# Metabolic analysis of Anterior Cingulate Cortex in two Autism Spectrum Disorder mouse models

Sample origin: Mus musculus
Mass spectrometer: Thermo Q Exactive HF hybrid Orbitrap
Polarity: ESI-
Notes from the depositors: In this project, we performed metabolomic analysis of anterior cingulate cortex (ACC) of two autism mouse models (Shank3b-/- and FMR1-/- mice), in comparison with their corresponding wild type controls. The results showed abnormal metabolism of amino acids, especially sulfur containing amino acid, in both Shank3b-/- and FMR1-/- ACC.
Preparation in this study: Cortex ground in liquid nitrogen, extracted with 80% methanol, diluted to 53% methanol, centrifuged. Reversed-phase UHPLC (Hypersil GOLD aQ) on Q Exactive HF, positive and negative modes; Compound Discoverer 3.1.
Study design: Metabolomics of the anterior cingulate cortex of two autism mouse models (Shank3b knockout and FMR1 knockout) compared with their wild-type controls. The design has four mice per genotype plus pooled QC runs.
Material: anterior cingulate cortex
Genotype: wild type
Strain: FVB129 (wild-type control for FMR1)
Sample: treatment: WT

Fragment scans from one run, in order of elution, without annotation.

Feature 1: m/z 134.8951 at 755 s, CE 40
| m/z | rel. int. |
|---|---|
| 99.926 | 58 |
| 117.920 | 7 |
| 134.895 | 999 |

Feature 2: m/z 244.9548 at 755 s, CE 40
| m/z | rel. int. |
|---|---|
| 142.925 | 999 |
| 143.925 | 85 |
| 244.955 | 501 |

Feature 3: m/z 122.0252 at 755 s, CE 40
| m/z | rel. int. |
|---|---|
| 66.035 | 300 |
| 92.858 | 150 |
| 94.030 | 999 |
| 122.025 | 756 |

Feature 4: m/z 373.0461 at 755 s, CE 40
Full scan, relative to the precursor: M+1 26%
| m/z | rel. int. |
|---|---|
| 50.931 | 182 |
| 80.965 | 189 |
| 208.977 | 359 |
| 225.009 | 443 |
| 357.013 | 999 |
| 373.046 | 279 |

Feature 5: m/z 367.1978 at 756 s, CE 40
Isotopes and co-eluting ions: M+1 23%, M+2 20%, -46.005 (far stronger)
| m/z | rel. int. |
|---|---|
| 96.960 | 999 |
| 142.924 | 359 |
| 176.894 | 299 |

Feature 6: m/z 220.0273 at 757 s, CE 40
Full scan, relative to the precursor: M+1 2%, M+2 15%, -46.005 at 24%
| m/z | rel. int. |
|---|---|
| 88.006 | 54 |
| 89.003 | 77 |
| 117.929 | 23 |
| 118.926 | 22 |
| 143.925 | 45 |
| 176.020 | 27 |
| 202.016 | 25 |
| 202.851 | 24 |
| 208.153 | 19 |
| 220.027 | 999 |

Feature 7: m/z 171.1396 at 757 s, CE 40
| m/z | rel. int. |
|---|---|
| 127.113 | 38 |
| 171.139 | 999 |

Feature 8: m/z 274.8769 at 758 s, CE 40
| m/z | rel. int. |
|---|---|
| 129.021 | 205 |
| 130.018 | 564 |
| 131.014 | 267 |
| 142.925 | 999 |
| 143.036 | 119 |
| 144.033 | 267 |
| 231.051 | 116 |
| 232.048 | 146 |
| 242.852 | 431 |
| 260.862 | 343 |

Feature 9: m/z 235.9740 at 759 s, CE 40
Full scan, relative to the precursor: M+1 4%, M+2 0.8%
| m/z | rel. int. |
|---|---|
| 59.014 | 999 |
| 191.984 | 82 |
| 235.974 | 48 |

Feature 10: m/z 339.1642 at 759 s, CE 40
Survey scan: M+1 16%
| m/z | rel. int. |
|---|---|
| 63.040 | 42 |
| 64.981 | 49 |
| 72.987 | 52 |
| 130.986 | 56 |
| 183.013 | 542 |
| 209.044 | 54 |
| 241.134 | 48 |
| 302.305 | 105 |
| 305.986 | 50 |
| 339.164 | 999 |

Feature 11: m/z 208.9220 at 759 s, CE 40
| m/z | rel. int. |
|---|---|
| 76.947 | 133 |
| 178.911 | 999 |
| 208.921 | 200 |

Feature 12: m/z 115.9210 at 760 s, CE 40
| m/z | rel. int. |
|---|---|
| 99.926 | 401 |
| 115.921 | 999 |

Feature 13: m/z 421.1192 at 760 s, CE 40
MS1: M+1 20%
| m/z | rel. int. |
|---|---|
| 81.871 | 327 |
| 124.888 | 316 |
| 135.126 | 300 |
| 251.924 | 569 |
| 302.269 | 432 |
| 302.304 | 654 |
| 364.768 | 337 |
| 421.116 | 999 |

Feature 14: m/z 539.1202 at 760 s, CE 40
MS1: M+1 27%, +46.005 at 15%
| m/z | rel. int. |
|---|---|
| 99.926 | 778 |
| 126.931 | 269 |
| 143.934 | 294 |
| 302.271 | 173 |
| 302.305 | 272 |
| 328.815 | 124 |
| 539.118 | 999 |

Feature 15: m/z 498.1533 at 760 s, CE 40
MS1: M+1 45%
| m/z | rel. int. |
|---|---|
| 51.676 | 364 |
| 58.183 | 337 |
| 61.396 | 377 |
| 87.418 | 359 |
| 126.271 | 373 |
| 259.380 | 435 |
| 302.287 | 999 |
| 456.141 | 618 |

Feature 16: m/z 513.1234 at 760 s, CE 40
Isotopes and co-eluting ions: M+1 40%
| m/z | rel. int. |
|---|---|
| 115.921 | 999 |
| 116.929 | 282 |
| 253.187 | 77 |
| 302.289 | 85 |
| 331.673 | 76 |
| 376.946 | 76 |
| 513.122 | 134 |

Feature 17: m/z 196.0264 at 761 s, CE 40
| m/z | rel. int. |
|---|---|
| 95.628 | 231 |
| 105.791 | 218 |
| 132.014 | 997 |
| 133.010 | 999 |
| 176.020 | 781 |

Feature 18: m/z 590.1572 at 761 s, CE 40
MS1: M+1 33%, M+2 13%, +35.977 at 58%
| m/z | rel. int. |
|---|---|
| 54.056 | 843 |
| 175.211 | 846 |
| 257.710 | 793 |
| 352.876 | 810 |
| 353.779 | 839 |
| 530.144 | 999 |

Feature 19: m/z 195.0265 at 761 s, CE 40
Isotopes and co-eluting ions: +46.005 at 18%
| m/z | rel. int. |
|---|---|
| 53.923 | 320 |
| 82.978 | 312 |
| 116.930 | 343 |
| 131.015 | 666 |
| 132.013 | 999 |
| 133.009 | 349 |
| 175.022 | 413 |
| 176.896 | 784 |
| 177.017 | 343 |

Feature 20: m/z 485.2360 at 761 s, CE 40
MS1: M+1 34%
| m/z | rel. int. |
|---|---|
| 111.969 | 466 |
| 133.066 | 999 |
| 155.175 | 686 |
| 164.823 | 563 |
| 252.879 | 481 |
| 329.897 | 627 |

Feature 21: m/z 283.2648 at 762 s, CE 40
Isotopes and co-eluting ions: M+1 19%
| m/z | rel. int. |
|---|---|
| 239.203 | 7 |
| 283.265 | 999 |

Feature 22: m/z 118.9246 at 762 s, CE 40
| m/z | rel. int. |
|---|---|
| 99.926 | 23 |
| 101.924 | 33 |
| 102.930 | 9 |
| 118.925 | 999 |

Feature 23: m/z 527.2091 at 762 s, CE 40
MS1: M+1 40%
| m/z | rel. int. |
|---|---|
| 61.025 | 323 |
| 66.022 | 342 |
| 101.129 | 279 |
| 295.224 | 328 |
| 302.282 | 999 |
| 370.159 | 297 |
| 527.208 | 930 |

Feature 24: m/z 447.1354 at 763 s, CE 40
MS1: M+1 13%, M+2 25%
| m/z | rel. int. |
|---|---|
| 78.959 | 317 |
| 86.000 | 74 |
| 115.146 | 78 |
| 149.001 | 159 |
| 161.045 | 67 |
| 306.742 | 66 |
| 447.134 | 999 |

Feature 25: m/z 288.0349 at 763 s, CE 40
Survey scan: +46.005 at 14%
| m/z | rel. int. |
|---|---|
| 129.895 | 116 |
| 130.171 | 96 |
| 142.925 | 195 |
| 288.035 | 999 |

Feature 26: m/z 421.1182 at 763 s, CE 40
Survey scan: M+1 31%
| m/z | rel. int. |
|---|---|
| 58.018 | 381 |
| 70.968 | 390 |
| 153.925 | 357 |
| 200.923 | 356 |
| 302.307 | 842 |
| 421.116 | 999 |

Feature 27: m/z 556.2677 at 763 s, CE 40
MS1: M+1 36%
| m/z | rel. int. |
|---|---|
| 59.696 | 779 |
| 77.422 | 949 |
| 79.204 | 829 |
| 83.646 | 771 |
| 92.729 | 947 |
| 109.522 | 853 |
| 232.108 | 959 |
| 359.221 | 999 |

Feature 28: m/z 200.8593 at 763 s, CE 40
| m/z | rel. int. |
|---|---|
| 99.926 | 999 |
| 200.860 | 711 |

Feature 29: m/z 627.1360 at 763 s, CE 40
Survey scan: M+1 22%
| m/z | rel. int. |
|---|---|
| 75.959 | 274 |
| 142.926 | 999 |
| 219.867 | 377 |
| 302.271 | 401 |
| 302.304 | 593 |
| 505.484 | 347 |
| 559.719 | 376 |

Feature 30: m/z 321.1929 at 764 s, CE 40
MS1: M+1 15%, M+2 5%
| m/z | rel. int. |
|---|---|
| 74.991 | 46 |
| 76.970 | 414 |
| 94.981 | 76 |
| 134.994 | 43 |
| 150.989 | 92 |
| 152.968 | 41 |
| 287.149 | 54 |
| 303.182 | 388 |
| 305.162 | 75 |
| 321.193 | 999 |

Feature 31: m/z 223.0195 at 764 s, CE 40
| m/z | rel. int. |
|---|---|
| 52.957 | 116 |
| 89.002 | 229 |
| 174.829 | 114 |
| 179.011 | 110 |
| 223.020 | 999 |

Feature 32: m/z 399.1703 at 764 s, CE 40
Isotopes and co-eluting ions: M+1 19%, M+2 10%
| m/z | rel. int. |
|---|---|
| 154.948 | 999 |
| 172.958 | 62 |
| 399.169 | 82 |

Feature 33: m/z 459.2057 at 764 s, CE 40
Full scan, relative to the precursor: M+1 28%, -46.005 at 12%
| m/z | rel. int. |
|---|---|
| 57.518 | 793 |
| 80.217 | 868 |
| 91.122 | 705 |
| 94.260 | 799 |
| 154.948 | 999 |
| 162.555 | 770 |

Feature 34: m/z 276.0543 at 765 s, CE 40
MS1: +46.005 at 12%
| m/z | rel. int. |
|---|---|
| 130.018 | 862 |
| 131.014 | 999 |
| 142.925 | 138 |
| 144.033 | 429 |
| 145.029 | 420 |
| 232.047 | 348 |
| 244.026 | 96 |
| 258.044 | 105 |
| 276.055 | 494 |

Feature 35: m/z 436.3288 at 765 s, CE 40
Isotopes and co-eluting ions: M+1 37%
| m/z | rel. int. |
|---|---|
| 59.014 | 999 |
| 101.131 | 694 |
| 153.894 | 598 |
| 203.899 | 775 |

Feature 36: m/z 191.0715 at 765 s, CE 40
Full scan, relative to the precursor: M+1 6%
| m/z | rel. int. |
|---|---|
| 52.944 | 111 |
| 59.014 | 999 |
| 148.940 | 395 |
| 162.199 | 109 |

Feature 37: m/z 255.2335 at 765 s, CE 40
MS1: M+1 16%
| m/z | rel. int. |
|---|---|
| 255.150 | 7 |
| 255.234 | 999 |
| 255.298 | 8 |

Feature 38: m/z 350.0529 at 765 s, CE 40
| m/z | rel. int. |
|---|---|
| 190.945 | 516 |
| 209.148 | 596 |
| 218.032 | 682 |
| 226.883 | 499 |
| 235.735 | 460 |
| 302.270 | 636 |
| 302.305 | 999 |

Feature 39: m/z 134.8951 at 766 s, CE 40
| m/z | rel. int. |
|---|---|
| 99.926 | 59 |
| 117.920 | 5 |
| 134.895 | 999 |

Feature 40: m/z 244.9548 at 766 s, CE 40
| m/z | rel. int. |
|---|---|
| 142.925 | 999 |
| 143.925 | 54 |
| 244.955 | 451 |

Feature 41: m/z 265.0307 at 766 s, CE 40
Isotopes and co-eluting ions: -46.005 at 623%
| m/z | rel. int. |
|---|---|
| 78.959 | 73 |
| 84.022 | 44 |
| 131.014 | 290 |
| 133.010 | 999 |
| 142.925 | 85 |
| 186.774 | 49 |
| 221.024 | 261 |
| 265.033 | 259 |

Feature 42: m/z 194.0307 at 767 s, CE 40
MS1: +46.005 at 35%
| m/z | rel. int. |
|---|---|
| 59.014 | 999 |
| 77.103 | 435 |
| 130.018 | 591 |

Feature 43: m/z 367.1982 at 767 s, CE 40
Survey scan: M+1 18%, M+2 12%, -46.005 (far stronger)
| m/z | rel. int. |
|---|---|
| 84.062 | 583 |
| 90.957 | 703 |
| 142.925 | 999 |
| 219.178 | 695 |

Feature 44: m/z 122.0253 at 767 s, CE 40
| m/z | rel. int. |
|---|---|
| 66.035 | 395 |
| 77.960 | 139 |
| 94.030 | 999 |
| 122.025 | 893 |

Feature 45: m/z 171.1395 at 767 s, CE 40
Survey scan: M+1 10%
| m/z | rel. int. |
|---|---|
| 171.020 | 19 |
| 171.104 | 57 |
| 171.139 | 999 |
| 171.183 | 12 |

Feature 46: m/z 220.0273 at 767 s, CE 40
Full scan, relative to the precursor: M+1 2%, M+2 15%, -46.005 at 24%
| m/z | rel. int. |
|---|---|
| 87.007 | 18 |
| 88.006 | 44 |
| 89.002 | 78 |
| 117.929 | 18 |
| 143.926 | 42 |
| 161.935 | 16 |
| 176.020 | 16 |
| 202.018 | 19 |
| 202.852 | 36 |
| 220.027 | 999 |

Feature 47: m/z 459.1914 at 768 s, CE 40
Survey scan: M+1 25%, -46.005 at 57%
| m/z | rel. int. |
|---|---|
| 64.002 | 613 |
| 202.012 | 562 |
| 290.186 | 583 |
| 297.133 | 561 |
| 302.298 | 999 |
| 395.421 | 612 |

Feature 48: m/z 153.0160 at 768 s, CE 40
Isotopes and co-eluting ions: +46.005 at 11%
| m/z | rel. int. |
|---|---|
| 55.000 | 53 |
| 92.920 | 57 |
| 133.010 | 999 |
| 134.010 | 57 |
| 153.017 | 226 |

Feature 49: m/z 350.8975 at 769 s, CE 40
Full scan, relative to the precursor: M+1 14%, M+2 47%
| m/z | rel. int. |
|---|---|
| 103.036 | 42 |
| 219.027 | 56 |
| 270.929 | 73 |
| 302.296 | 72 |
| 306.907 | 999 |

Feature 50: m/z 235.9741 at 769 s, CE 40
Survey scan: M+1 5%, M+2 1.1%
| m/z | rel. int. |
|---|---|
| 59.014 | 999 |
| 191.984 | 79 |
| 235.974 | 54 |

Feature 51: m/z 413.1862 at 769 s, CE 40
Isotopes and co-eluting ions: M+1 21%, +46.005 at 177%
| m/z | rel. int. |
|---|---|
| 101.132 | 107 |
| 154.948 | 244 |
| 168.963 | 999 |
| 206.947 | 105 |
| 253.111 | 124 |
| 302.299 | 123 |
| 342.409 | 106 |

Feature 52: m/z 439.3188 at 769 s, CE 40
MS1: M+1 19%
| m/z | rel. int. |
|---|---|
| 59.014 | 999 |
| 85.949 | 474 |
| 137.102 | 553 |
| 171.047 | 608 |
| 300.853 | 567 |

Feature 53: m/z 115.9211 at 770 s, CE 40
| m/z | rel. int. |
|---|---|
| 99.926 | 389 |
| 115.921 | 999 |

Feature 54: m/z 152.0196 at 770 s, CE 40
| m/z | rel. int. |
|---|---|
| 89.002 | 81 |
| 132.013 | 999 |
| 133.010 | 407 |
| 152.020 | 202 |

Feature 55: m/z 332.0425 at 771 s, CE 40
| m/z | rel. int. |
|---|---|
| 53.911 | 264 |
| 127.881 | 245 |
| 142.925 | 999 |
| 167.082 | 276 |
| 288.035 | 300 |
| 314.031 | 373 |
| 332.042 | 594 |

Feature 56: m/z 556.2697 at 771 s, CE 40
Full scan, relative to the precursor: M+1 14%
| m/z | rel. int. |
|---|---|
| 184.049 | 936 |
| 337.119 | 799 |
| 427.208 | 999 |
| 447.548 | 873 |

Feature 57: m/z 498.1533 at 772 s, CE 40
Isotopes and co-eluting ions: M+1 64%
| m/z | rel. int. |
|---|---|
| 60.958 | 429 |
| 113.092 | 405 |
| 117.960 | 446 |
| 302.289 | 715 |
| 316.006 | 440 |
| 456.142 | 999 |

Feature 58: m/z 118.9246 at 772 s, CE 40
| m/z | rel. int. |
|---|---|
| 99.926 | 19 |
| 101.924 | 36 |
| 101.931 | 7 |
| 114.101 | 5 |
| 118.925 | 999 |

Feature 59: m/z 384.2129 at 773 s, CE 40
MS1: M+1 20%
| m/z | rel. int. |
|---|---|
| 58.872 | 154 |
| 59.014 | 999 |
| 62.043 | 148 |
| 79.069 | 142 |
| 92.490 | 152 |
| 94.205 | 157 |
| 95.443 | 181 |
| 112.745 | 169 |
| 114.170 | 163 |
| 182.683 | 198 |

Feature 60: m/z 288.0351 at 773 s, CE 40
| m/z | rel. int. |
|---|---|
| 62.270 | 87 |
| 156.353 | 106 |
| 288.036 | 999 |

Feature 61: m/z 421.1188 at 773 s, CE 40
| m/z | rel. int. |
|---|---|
| 230.888 | 377 |
| 233.913 | 420 |
| 302.306 | 500 |
| 421.117 | 999 |

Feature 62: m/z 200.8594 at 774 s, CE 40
| m/z | rel. int. |
|---|---|
| 99.926 | 999 |
| 100.927 | 47 |
| 200.860 | 667 |

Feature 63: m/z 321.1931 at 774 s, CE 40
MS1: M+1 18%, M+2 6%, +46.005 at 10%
| m/z | rel. int. |
|---|---|
| 74.991 | 44 |
| 76.970 | 446 |
| 94.981 | 83 |
| 134.994 | 36 |
| 150.990 | 81 |
| 152.968 | 30 |
| 287.153 | 64 |
| 303.182 | 429 |
| 305.161 | 73 |
| 321.193 | 999 |

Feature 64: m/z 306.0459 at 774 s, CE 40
| m/z | rel. int. |
|---|---|
| 130.018 | 252 |
| 131.014 | 242 |
| 174.024 | 922 |
| 175.021 | 904 |
| 244.029 | 132 |
| 262.039 | 160 |
| 267.087 | 83 |
| 288.035 | 999 |
| 302.292 | 108 |
| 306.046 | 248 |

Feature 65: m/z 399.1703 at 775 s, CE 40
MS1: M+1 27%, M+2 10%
| m/z | rel. int. |
|---|---|
| 154.948 | 999 |
| 172.958 | 98 |
| 399.170 | 99 |

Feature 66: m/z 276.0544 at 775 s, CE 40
| m/z | rel. int. |
|---|---|
| 130.018 | 944 |
| 131.014 | 999 |
| 142.925 | 160 |
| 143.926 | 137 |
| 144.033 | 270 |
| 145.030 | 366 |
| 232.047 | 295 |
| 244.027 | 107 |
| 261.861 | 107 |
| 276.055 | 395 |

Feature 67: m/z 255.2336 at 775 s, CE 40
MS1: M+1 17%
| m/z | rel. int. |
|---|---|
| 255.156 | 6 |
| 255.167 | 7 |
| 255.202 | 37 |
| 255.234 | 999 |
| 255.297 | 7 |
| 255.319 | 5 |

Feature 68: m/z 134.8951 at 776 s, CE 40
| m/z | rel. int. |
|---|---|
| 99.926 | 56 |
| 134.895 | 999 |

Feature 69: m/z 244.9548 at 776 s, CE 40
| m/z | rel. int. |
|---|---|
| 142.925 | 999 |
| 143.925 | 95 |
| 244.955 | 507 |

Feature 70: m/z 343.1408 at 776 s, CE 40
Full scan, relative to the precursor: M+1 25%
| m/z | rel. int. |
|---|---|
| 99.926 | 276 |
| 141.929 | 645 |
| 142.925 | 999 |
| 177.904 | 338 |
| 302.300 | 356 |
| 343.141 | 779 |

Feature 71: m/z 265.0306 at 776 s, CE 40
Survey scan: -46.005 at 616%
| m/z | rel. int. |
|---|---|
| 101.140 | 42 |
| 131.014 | 214 |
| 133.009 | 999 |
| 134.008 | 40 |
| 142.925 | 86 |
| 221.025 | 211 |
| 265.031 | 236 |

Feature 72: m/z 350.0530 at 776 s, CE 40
| m/z | rel. int. |
|---|---|
| 67.314 | 330 |
| 185.474 | 393 |
| 218.031 | 999 |
| 306.907 | 519 |
| 321.463 | 357 |

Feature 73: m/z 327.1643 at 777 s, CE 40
| m/z | rel. int. |
|---|---|
| 58.499 | 111 |
| 75.113 | 142 |
| 93.138 | 120 |
| 114.167 | 127 |
| 132.738 | 113 |
| 158.408 | 146 |
| 199.008 | 393 |
| 327.164 | 999 |

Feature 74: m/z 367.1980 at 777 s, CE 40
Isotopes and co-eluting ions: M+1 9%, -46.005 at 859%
| m/z | rel. int. |
|---|---|
| 73.071 | 946 |
| 89.099 | 892 |
| 116.929 | 999 |
| 364.847 | 971 |

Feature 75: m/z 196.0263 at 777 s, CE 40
| m/z | rel. int. |
|---|---|
| 50.692 | 266 |
| 88.789 | 236 |
| 93.169 | 237 |
| 114.305 | 239 |
| 132.013 | 841 |
| 133.010 | 999 |
| 140.419 | 228 |
| 176.020 | 479 |

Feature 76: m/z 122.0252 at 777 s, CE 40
| m/z | rel. int. |
|---|---|
| 66.035 | 593 |
| 72.064 | 201 |
| 94.030 | 999 |
| 122.025 | 785 |

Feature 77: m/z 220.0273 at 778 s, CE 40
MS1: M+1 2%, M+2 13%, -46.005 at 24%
| m/z | rel. int. |
|---|---|
| 87.007 | 26 |
| 88.006 | 52 |
| 89.003 | 96 |
| 117.928 | 25 |
| 142.925 | 21 |
| 143.925 | 50 |
| 176.020 | 28 |
| 202.017 | 20 |
| 202.851 | 31 |
| 220.027 | 999 |

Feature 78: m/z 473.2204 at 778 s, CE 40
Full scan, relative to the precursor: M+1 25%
| m/z | rel. int. |
|---|---|
| 59.014 | 999 |
| 64.307 | 597 |
| 66.366 | 457 |
| 69.867 | 468 |
| 114.168 | 535 |
| 160.009 | 477 |
| 326.975 | 519 |

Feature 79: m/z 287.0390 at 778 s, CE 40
| m/z | rel. int. |
|---|---|
| 59.014 | 228 |
| 138.022 | 146 |
| 142.925 | 402 |
| 168.907 | 150 |
| 287.039 | 999 |

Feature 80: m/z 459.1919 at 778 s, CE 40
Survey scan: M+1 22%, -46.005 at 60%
| m/z | rel. int. |
|---|---|
| 118.144 | 650 |
| 134.170 | 684 |
| 154.947 | 999 |
| 172.942 | 701 |
| 324.714 | 708 |
| 332.383 | 616 |

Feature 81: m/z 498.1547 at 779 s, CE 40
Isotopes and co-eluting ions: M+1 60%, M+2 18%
| m/z | rel. int. |
|---|---|
| 52.027 | 388 |
| 73.069 | 493 |
| 438.134 | 748 |
| 456.141 | 999 |
| 457.845 | 432 |

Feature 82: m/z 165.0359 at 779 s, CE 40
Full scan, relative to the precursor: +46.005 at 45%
| m/z | rel. int. |
|---|---|
| 64.014 | 436 |
| 118.925 | 694 |
| 145.030 | 999 |
| 149.010 | 641 |

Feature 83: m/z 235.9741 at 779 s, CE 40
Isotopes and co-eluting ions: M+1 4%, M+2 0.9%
| m/z | rel. int. |
|---|---|
| 59.014 | 999 |
| 191.985 | 75 |
| 235.974 | 45 |

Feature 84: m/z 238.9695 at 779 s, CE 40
| m/z | rel. int. |
|---|---|
| 59.014 | 999 |
| 116.929 | 171 |
| 223.029 | 124 |
| 238.970 | 84 |

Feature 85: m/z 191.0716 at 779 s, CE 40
| m/z | rel. int. |
|---|---|
| 59.014 | 999 |
| 127.988 | 111 |
| 148.940 | 339 |
| 159.046 | 367 |

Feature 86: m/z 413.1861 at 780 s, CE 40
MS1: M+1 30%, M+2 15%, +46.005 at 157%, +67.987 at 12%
| m/z | rel. int. |
|---|---|
| 91.937 | 74 |
| 154.948 | 249 |
| 168.964 | 999 |
| 180.975 | 80 |
| 302.290 | 209 |
| 383.241 | 77 |
| 413.190 | 100 |

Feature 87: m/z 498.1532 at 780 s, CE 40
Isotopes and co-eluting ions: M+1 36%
| m/z | rel. int. |
|---|---|
| 75.272 | 306 |
| 361.629 | 356 |
| 438.128 | 405 |
| 456.138 | 999 |

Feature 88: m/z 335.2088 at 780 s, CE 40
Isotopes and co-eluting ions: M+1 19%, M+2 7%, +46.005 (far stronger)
| m/z | rel. int. |
|---|---|
| 90.986 | 61 |
| 108.996 | 159 |
| 134.994 | 81 |
| 136.974 | 57 |
| 142.926 | 100 |
| 165.004 | 115 |
| 273.223 | 65 |
| 303.182 | 494 |
| 317.214 | 70 |
| 335.209 | 999 |

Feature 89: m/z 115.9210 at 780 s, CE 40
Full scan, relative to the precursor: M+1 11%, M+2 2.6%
| m/z | rel. int. |
|---|---|
| 99.926 | 404 |
| 115.921 | 999 |

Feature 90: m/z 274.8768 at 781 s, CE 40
| m/z | rel. int. |
|---|---|
| 129.021 | 223 |
| 130.017 | 652 |
| 131.014 | 207 |
| 142.925 | 999 |
| 144.034 | 183 |
| 231.050 | 189 |
| 232.049 | 113 |
| 239.198 | 96 |
| 242.850 | 269 |
| 260.862 | 459 |

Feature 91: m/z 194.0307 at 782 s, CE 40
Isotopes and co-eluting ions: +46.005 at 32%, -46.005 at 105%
| m/z | rel. int. |
|---|---|
| 52.956 | 800 |
| 59.014 | 999 |
| 101.132 | 965 |
| 131.013 | 932 |
| 181.087 | 794 |

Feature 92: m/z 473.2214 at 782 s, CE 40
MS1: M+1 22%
| m/z | rel. int. |
|---|---|
| 59.014 | 999 |
| 64.780 | 547 |
| 65.028 | 519 |
| 73.303 | 526 |
| 152.376 | 487 |
| 457.666 | 527 |

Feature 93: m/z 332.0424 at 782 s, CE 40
| m/z | rel. int. |
|---|---|
| 87.911 | 201 |
| 98.949 | 214 |
| 137.996 | 198 |
| 142.925 | 999 |
| 143.924 | 306 |
| 288.035 | 381 |
| 314.033 | 352 |
| 332.042 | 580 |

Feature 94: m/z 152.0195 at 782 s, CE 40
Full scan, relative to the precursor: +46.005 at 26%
| m/z | rel. int. |
|---|---|
| 132.013 | 999 |
| 133.011 | 345 |
| 133.019 | 85 |
| 135.951 | 61 |
| 152.019 | 154 |

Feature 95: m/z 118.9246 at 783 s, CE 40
| m/z | rel. int. |
|---|---|
| 99.926 | 27 |
| 101.924 | 37 |
| 101.931 | 7 |
| 118.925 | 999 |

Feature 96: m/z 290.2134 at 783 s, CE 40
| m/z | rel. int. |
|---|---|
| 131.014 | 460 |
| 144.033 | 558 |
| 145.030 | 748 |
| 164.066 | 388 |
| 290.214 | 999 |

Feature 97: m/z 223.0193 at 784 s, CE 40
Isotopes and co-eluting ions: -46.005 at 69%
| m/z | rel. int. |
|---|---|
| 76.073 | 111 |
| 89.003 | 135 |
| 199.852 | 135 |
| 223.020 | 999 |

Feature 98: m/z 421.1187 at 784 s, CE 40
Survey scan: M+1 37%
| m/z | rel. int. |
|---|---|
| 144.860 | 268 |
| 251.924 | 302 |
| 365.082 | 245 |
| 421.119 | 999 |

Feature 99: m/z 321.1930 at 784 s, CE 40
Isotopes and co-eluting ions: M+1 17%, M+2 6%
| m/z | rel. int. |
|---|---|
| 74.991 | 45 |
| 76.970 | 443 |
| 94.981 | 95 |
| 134.994 | 43 |
| 150.989 | 85 |
| 152.969 | 37 |
| 287.151 | 63 |
| 303.182 | 454 |
| 305.162 | 70 |
| 321.193 | 999 |

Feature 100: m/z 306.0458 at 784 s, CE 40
| m/z | rel. int. |
|---|---|
| 101.136 | 74 |
| 130.018 | 140 |
| 131.015 | 256 |
| 174.025 | 813 |
| 175.021 | 859 |
| 244.028 | 124 |
| 262.041 | 99 |
| 288.035 | 999 |
| 289.031 | 127 |
| 306.047 | 322 |
